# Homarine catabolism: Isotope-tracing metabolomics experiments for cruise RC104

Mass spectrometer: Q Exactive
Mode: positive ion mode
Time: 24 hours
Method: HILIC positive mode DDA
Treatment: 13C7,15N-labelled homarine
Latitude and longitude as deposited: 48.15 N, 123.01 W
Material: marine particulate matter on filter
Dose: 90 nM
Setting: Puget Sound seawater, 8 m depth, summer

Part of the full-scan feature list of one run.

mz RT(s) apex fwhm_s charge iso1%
85.029 639 6.2e4 16 - -
202.100 639 3.0e4 18 1 21
145.050 639 2.8e4 18 - -
277.089 639 2.5e4 19 - -
443.058 639 1.2e4 13 - -
134.096 639 7.9e3 7 - -
737.103 639 7.1e3 9 - -
341.045 640 2.3e4 22 - -
91.039 640 2.2e4 14 - -
201.090 640 1.7e4 13 - -
214.064 640 1.2e4 30 - -
204.087 640 1.1e4 14 - -
149.071 640 1.1e4 14 - -
394.049 640 8.0e3 13 - -
163.060 642 5.0e4 19 - -
206.113 642 9.1e3 18 - -
314.544 642 8.2e3 17 - -
266.160 643 9.3e3 17 - -
366.499 643 9.2e3 23 - -
204.123 644 2.3e4 26 - -
191.111 644 2.1e4 27 - -
188.128 644 1.4e4 17 - -
83.056 644 1.0e4 9 - -
279.159 644 8.3e3 31 - -
343.005 646 1.5e4 29 - -
409.014 646 1.4e4 26 - -
86.080 646 1.2e4 47 - -
385.129 646 1.1e4 17 - -
874.572 646 1.1e4 20 - -
196.007 647 5.3e4 56 - -
149.027 647 2.7e4 19 - -
164.082 647 1.0e4 16 - -
217.963 647 8.8e3 30 - -
94.053 647 7.7e3 8 - -
169.028 648 7.7e4 40 - -
172.991 648 1.2e4 44 - -
186.196 648 1.0e4 17 - -
84.045 648 7.3e3 8 - -
724.013 648 7.3e3 16 - -
148.080 648 6.9e3 8 - -
